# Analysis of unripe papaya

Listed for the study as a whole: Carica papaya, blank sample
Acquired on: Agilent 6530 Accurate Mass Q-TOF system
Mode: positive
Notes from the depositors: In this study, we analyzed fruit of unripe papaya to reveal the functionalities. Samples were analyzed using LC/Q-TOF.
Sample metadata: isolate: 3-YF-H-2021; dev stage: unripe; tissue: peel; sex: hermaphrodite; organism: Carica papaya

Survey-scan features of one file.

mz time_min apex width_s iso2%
394.350 35.04 1.6e3 8 -
335.279 35.04 1.2e3 14 -
694.141 35.05 1.9e3 19 -
158.153 35.05 1.4e3 23 -
408.315 35.06 1.3e3 2 -
424.285 35.07 1.1e3 1 -
424.360 35.08 1.7e3 10 -
185.095 35.09 1.8e3 2 -
408.309 35.09 1.5e3 2 -
163.131 35.10 1.3e3 3 -
496.419 35.10 1.2e3 17 -
246.240 35.10 1.2e3 6 -
193.143 35.11 1.6e3 35 -
350.324 35.12 1.6e3 11 -
102.083 35.12 1.2e3 4 -
218.210 35.14 1.8e3 16 -
308.279 35.14 1.3e3 8 -
440.358 35.15 3.0e3 43 -
149.023 35.15 1.6e3 16 -
163.131 35.19 1.5e3 6 -
158.964 35.23 1.3e3 14 -
102.086 35.23 1.3e3 6 -
261.109 35.25 2.4e3 18 -
185.094 35.25 2.0e3 8 -
468.384 35.25 1.3e3 2 -
512.414 35.25 1.2e3 14 -
257.266 35.25 1.4e3 5 -
408.315 35.26 1.6e3 11 -
246.243 35.27 1.2e3 6 -
274.273 35.28 2.0e3 20 -
308.282 35.28 1.5e3 5 -
748.037 35.28 1.4e3 5 -
660.484 35.29 1.3e3 2 -
308.275 35.30 1.3e3 1 -
115.086 35.30 1.2e3 3 -
163.131 35.32 1.5e3 20 -
403.232 35.32 1.9e3 20 -
484.462 35.32 1.2e3 4 -
185.094 35.33 1.7e3 6 -
427.377 35.34 2.2e3 21 -
158.964 35.34 1.2e3 8 -
391.285 35.36 1.8e3 42 -
308.279 35.36 1.6e3 4 -
158.081 35.36 1.6e3 43 -
149.022 35.37 1.4e3 8 -
441.355 35.38 1.3e3 2 -
228.196 35.39 2.0e3 3 -
102.084 35.39 1.4e3 8 -
114.091 35.39 1.6e3 12 -
115.086 35.39 1.2e3 6 -
468.388 35.40 1.4e3 16 -
438.371 35.41 1.2e3 4 -
420.320 35.42 1.7e3 28 -
452.389 35.43 1.3e3 9 -
335.279 35.43 1.3e3 36 -
230.245 35.43 1.7e3 3 -
228.195 35.43 1.3e3 2 -
246.241 35.44 1.2e3 9 -
114.093 35.44 1.1e3 3 -
748.038 35.44 1.5e3 10 -
512.413 35.44 1.3e3 8 -
185.093 35.45 2.0e3 4 -
308.279 35.45 1.5e3 9 -
185.096 35.46 1.3e3 3 -
279.159 35.46 1.4e3 11 -
454.370 35.46 1.2e3 6 -
408.319 35.46 1.7e3 4 -
193.142 35.47 1.4e3 2 -
274.272 35.48 1.7e3 5 -
246.243 35.48 1.4e3 4 -
239.127 35.49 3.0e3 2 -
261.109 35.49 2.1e3 13 -
408.310 35.49 1.6e3 3 -
600.474 35.49 1.2e3 3 -
218.209 35.51 1.2e3 2 -
391.282 35.51 1.6e3 4 -
556.439 35.53 1.3e3 15 -
748.036 35.53 1.4e3 5 -
424.360 35.54 1.8e3 21 -
380.334 35.56 1.4e3 29 -
185.094 35.56 1.4e3 2 -
141.112 35.58 1.2e3 8 -
149.024 35.58 1.3e3 11 -
424.282 35.59 1.2e3 7 -
218.211 35.61 1.6e3 20 -
748.034 35.61 1.9e3 5 -
158.963 35.61 1.1e3 6 -
694.141 35.62 2.1e3 20 -
185.096 35.62 1.9e3 7 -
115.085 35.62 1.4e3 10 -
102.082 35.62 1.2e3 3 -
424.361 35.62 1.7e3 6 -
924.015 35.63 2.1e3 20 -
408.309 35.64 1.8e3 2 -
230.247 35.65 1.5e3 18 -
279.159 35.65 1.2e3 4 -
228.199 35.66 1.4e3 4 -
261.109 35.68 1.5e3 6 -
239.129 35.68 2.4e3 44 -
476.357 35.68 2.0e3 10 -
158.963 35.68 1.2e3 2 -
193.142 35.69 1.4e3 5 -
660.486 35.69 1.2e3 3 -
158.153 35.70 1.3e3 35 -
424.357 35.71 1.5e3 6 -
274.272 35.71 1.8e3 3 -
403.232 35.72 2.0e3 8 -
336.308 35.72 1.2e3 8 -
291.250 35.72 1.2e3 10 -
158.081 35.73 1.5e3 34 -
274.275 35.75 1.5e3 2 -
403.231 35.76 2.0e3 5 -
391.291 35.76 1.8e3 2 -
427.376 35.77 2.2e3 43 -
274.271 35.77 1.9e3 2 -
660.492 35.77 1.4e3 29 -
193.147 35.77 1.2e3 1 -
158.963 35.77 1.3e3 4 -
528.414 35.78 2.1e3 2 -
230.247 35.78 1.4e3 5 -
468.385 35.78 1.3e3 11 -
218.212 35.78 1.5e3 14 -
185.093 35.79 1.4e3 2 -
924.007 35.81 1.7e3 2 -
274.274 35.82 1.8e3 6 -
115.082 35.82 1.3e3 5 -
246.243 35.82 1.2e3 7 -
528.413 35.83 1.8e3 3 -
283.280 35.83 1.7e3 4 -
102.086 35.84 1.3e3 5 -
185.096 35.84 1.2e3 3 -
403.232 35.85 2.1e3 20 -
694.141 35.85 2.1e3 20 -
283.275 35.85 1.3e3 2 -
468.385 35.86 1.2e3 4 -
158.963 35.87 1.4e3 9 -
308.279 35.87 1.5e3 12 -
228.196 35.87 1.7e3 20 -
391.286 35.88 2.0e3 22 -
408.317 35.89 1.6e3 3 -
424.359 35.89 1.6e3 11 -
642.506 35.89 1.4e3 10 -
149.023 35.89 1.3e3 45 -
185.093 35.90 1.5e3 3 -
218.209 35.91 1.3e3 2 -
193.143 35.91 1.4e3 11 -
424.364 35.92 1.3e3 1 -
230.247 35.93 1.3e3 14 -
408.310 35.94 1.5e3 4 -
308.277 35.94 1.5e3 11 -
218.212 35.95 1.7e3 4 -
468.386 35.95 1.3e3 2 -
440.357 35.97 2.9e3 129 -
748.040 35.97 1.5e3 6 -
391.284 35.98 1.9e3 25 -
424.359 35.98 1.5e3 6 -
444.395 35.99 1.6e3 12 -
444.397 36.00 1.4e3 2 -
246.241 36.00 1.2e3 8 -
485.382 36.00 1.3e3 16 -
336.307 36.01 1.4e3 15 -
417.338 36.01 1.3e3 11 -
462.392 36.02 1.5e3 5 -
246.242 36.05 1.3e3 5 -
481.313 36.06 1.3e3 5 -
476.357 36.06 1.9e3 10 -
102.081 36.07 1.3e3 3 -
572.434 36.07 2.2e3 4 -
335.281 36.07 1.4e3 3 -
512.419 36.08 1.3e3 4 -
336.311 36.08 1.3e3 15 -
420.321 36.09 1.9e3 15 -
716.549 36.11 1.2e3 9 -
424.281 36.11 1.1e3 8 -
748.038 36.12 1.6e3 6 -
158.964 36.12 1.3e3 20 -
115.085 36.12 1.2e3 7 -
282.278 36.13 1.4e3 10 -
380.334 36.13 1.3e3 8 -
468.386 36.13 1.3e3 18 -
142.099 36.13 1.1e3 4 -
185.095 36.14 1.2e3 8 -
694.140 36.14 1.8e3 7 -
420.327 36.15 1.3e3 1 -
352.305 36.16 1.8e3 4 -
327.253 36.16 2.0e3 16 -
924.015 36.17 1.9e3 20 -
420.322 36.17 1.4e3 3 -
441.354 36.20 1.1e3 5 -
408.309 36.21 1.6e3 9 -
308.279 36.22 1.2e3 10 -
642.502 36.22 1.5e3 22 -
336.306 36.22 1.2e3 3 -
352.306 36.22 2.1e3 8 -
672.527 36.23 1.9e3 13 -
424.285 36.24 1.2e3 8 -
308.276 36.26 1.2e3 5 -
694.139 36.29 1.7e3 10 -
239.129 36.29 2.3e3 3 -
468.391 36.29 1.3e3 3 -
628.498 36.31 2.4e3 8 -
193.143 36.31 1.2e3 20 -
364.338 36.31 1.2e3 7 -
694.142 36.33 2.1e3 6 -
226.180 36.33 1.1e3 3 -
141.113 36.34 1.2e3 6 -
380.334 36.34 1.2e3 8 -
424.358 36.34 1.7e3 17 -
228.195 36.35 1.4e3 7 -
218.210 36.36 1.8e3 15 -
274.273 36.36 2.1e3 20 -
748.038 36.36 1.7e3 13 -
102.086 36.36 1.6e3 2 -
246.243 36.36 1.3e3 7 -
468.385 36.37 1.3e3 9 -
308.277 36.37 1.4e3 6 -
103.956 36.38 1.2e3 8 -
115.085 36.38 1.4e3 16 -
660.490 36.39 1.4e3 23 -
420.319 36.39 1.4e3 22 -
274.273 36.39 1.8e3 20 -
158.963 36.40 1.1e3 3 -
163.075 36.41 2.3e3 18 -
694.137 36.42 2.0e3 2 -
584.470 36.43 2.4e3 8 -
584.476 36.44 2.3e3 3 -
239.128 36.44 2.1e3 17 -
396.332 36.45 3.0e3 95 -
158.965 36.46 1.3e3 5 -
239.131 36.46 1.9e3 2 -
352.305 36.48 1.9e3 27 -
391.286 36.48 1.7e3 12 -
403.233 36.49 1.5e3 24 -
308.277 36.52 1.1e3 3 -
371.100 36.53 1.3e3 4 -
554.176 36.53 1.2e3 4 -
408.309 36.54 1.8e3 11 -
391.283 36.54 1.6e3 3 -
246.244 36.55 1.1e3 3 -
528.410 36.55 2.3e3 27 -
424.355 36.55 1.2e3 3 -
141.112 36.55 1.1e3 8 -
226.181 36.57 1.3e3 2 -
228.193 36.57 1.2e3 2 -
103.955 36.57 1.2e3 11 -
308.280 36.61 1.2e3 17 -
424.358 36.61 1.6e3 24 -
380.336 36.61 1.2e3 4 -
218.209 36.62 1.4e3 2 -
142.098 36.62 1.3e3 17 -
924.015 36.63 2.1e3 15 -
497.424 36.64 1.2e3 9 -
158.963 36.68 1.2e3 6 -
486.390 36.68 2.0e3 7 -
408.310 36.69 2.3e3 5 -
227.178 36.69 1.4e3 7 -
244.192 36.70 1.6e3 6 -
380.334 36.71 1.2e3 13 -
660.492 36.71 1.2e3 13 -
141.113 36.72 1.5e3 2 -
378.229 36.73 1.2e3 3 -
336.306 36.73 1.2e3 7 -
239.129 36.75 2.3e3 11 -
391.336 36.75 1.5e3 3 -
391.280 36.75 1.5e3 2 -
391.287 36.75 1.9e3 4 -
274.273 36.76 1.8e3 20 -
409.369 36.79 1.5e3 8 -
391.335 36.80 1.2e3 4 -
114.090 36.82 1.2e3 2 -
347.315 36.82 1.5e3 7 -
115.085 36.83 1.5e3 17 -
246.242 36.83 1.2e3 2 -
149.024 36.84 1.1e3 3 -
748.038 36.85 1.6e3 20 -
218.210 36.85 1.9e3 17 -
409.200 36.85 1.3e3 5 -
328.320 36.89 1.2e3 7 -
403.235 36.89 1.4e3 5 -
424.351 36.90 1.2e3 1 -
458.337 36.91 1.2e3 6 -
616.462 36.93 2.0e3 131 -
457.328 36.93 2.9e3 7 -
418.339 36.93 2.5e3 6 -
504.389 36.93 1.2e3 8 -
924.014 36.94 2.4e3 20 -
473.304 36.95 2.0e3 7 -
436.350 36.95 1.6e3 7 -
239.128 36.95 1.9e3 1 -
399.325 36.95 1.5e3 7 -
441.357 36.95 1.2e3 2 -
369.429 36.96 1.2e3 4 -
452.390 36.97 1.2e3 11 -
239.130 36.98 1.6e3 2 -
246.242 36.98 1.5e3 9 -
408.360 36.98 1.4e3 3 -
408.308 36.99 2.5e3 12 -
424.284 37.01 1.4e3 11 -
403.232 37.01 1.3e3 7 -
352.305 37.02 2.0e3 52 -
227.178 37.02 1.2e3 4 -
486.388 37.04 1.8e3 7 -
369.426 37.04 1.1e3 4 -
396.332 37.05 2.7e3 82 -
488.392 37.05 1.4e3 8 -
486.392 37.05 1.2e3 2 -
158.080 37.06 1.3e3 6 -
391.289 37.07 1.3e3 4 -
424.362 37.08 1.2e3 3 -
694.141 37.08 2.0e3 20 -
660.488 37.12 1.3e3 19 -
274.273 37.13 1.7e3 5 -
142.097 37.13 1.2e3 11 -
616.467 37.14 2.0e3 4 -
246.241 37.14 1.3e3 3 -
193.143 37.14 1.2e3 2 -
610.183 37.15 1.3e3 18 -
424.280 37.15 1.2e3 7 -
417.337 37.17 1.6e3 4 -
488.396 37.17 1.3e3 5 -
468.389 37.18 1.2e3 15 -
228.198 37.19 2.0e3 5 -
748.036 37.19 1.8e3 20 -
115.086 37.19 1.6e3 13 -
193.146 37.20 1.3e3 3 -
408.356 37.21 1.3e3 2 -
572.436 37.22 1.7e3 4 -
218.211 37.22 1.7e3 10 -
102.080 37.22 1.5e3 5 -
246.242 37.23 1.6e3 15 -
391.285 37.24 2.0e3 26 -
239.128 37.24 2.2e3 27 -
924.014 37.24 2.0e3 20 -
424.359 37.24 1.6e3 20 -
163.075 37.25 1.9e3 29 -
403.231 37.25 1.4e3 14 -
444.401 37.25 1.2e3 4 -
417.336 37.27 1.7e3 6 -
660.496 37.27 1.2e3 6 -
528.410 37.29 2.4e3 98 -
488.395 37.29 1.4e3 9 -
427.377 37.29 2.2e3 22 -
274.274 37.29 1.7e3 9 -
660.488 37.30 1.2e3 2 -
308.278 37.32 1.2e3 18 -
408.308 37.33 1.7e3 14 -
142.097 37.33 1.2e3 14 -
424.283 37.33 1.2e3 6 -
460.364 37.35 1.5e3 8 -
218.210 37.39 1.7e3 10 -
158.963 37.39 1.4e3 12 -
193.142 37.40 1.4e3 13 -
142.098 37.41 1.2e3 3 -
226.178 37.42 1.2e3 5 -
228.195 37.43 1.6e3 9 -
440.353 37.44 2.0e3 4 -
158.080 37.44 1.2e3 9 -
391.289 37.48 1.5e3 3 -
408.312 37.51 1.7e3 2 -
518.406 37.51 2.5e3 6 -
396.329 37.52 2.2e3 2 -
115.086 37.54 1.9e3 18 -
239.131 37.54 1.7e3 3 -
408.312 37.54 2.0e3 3 -
616.463 37.57 1.9e3 28 -
460.365 37.58 1.4e3 8 -
660.492 37.58 1.3e3 17 -
408.308 37.60 1.6e3 6 -
660.489 37.60 1.3e3 19 -
460.359 37.63 1.3e3 4 -
228.197 37.63 1.4e3 7 -
158.964 37.74 1.3e3 20 -
163.075 37.75 1.7e3 7 -
193.142 37.77 1.3e3 12 -
419.317 37.77 1.3e3 9 -
748.037 37.78 2.0e3 20 -
352.304 37.78 1.4e3 4 -
141.113 37.79 1.3e3 9 -
228.198 37.79 1.2e3 3 -
506.370 37.79 1.1e3 6 -
228.195 37.80 1.4e3 15 -
142.098 37.82 1.2e3 7 -
572.435 37.83 2.0e3 19 -
393.205 37.86 1.4e3 6 -
141.113 37.86 1.3e3 3 -
163.074 37.87 1.7e3 5 -
408.310 37.87 1.8e3 8 -
284.297 37.88 1.3e3 5 -
484.384 37.88 2.5e3 59 -
391.285 37.88 1.8e3 6 -
274.272 37.88 2.1e3 5 -
239.127 37.93 1.5e3 3 -
218.211 37.93 1.7e3 11 -
193.142 37.94 1.3e3 8 -
656.514 37.95 1.9e3 19 -
228.196 37.96 1.3e3 2 -
246.244 37.97 1.4e3 4 -
660.492 37.97 1.2e3 6 -
158.964 37.98 1.3e3 20 -
408.313 37.99 1.4e3 2 -
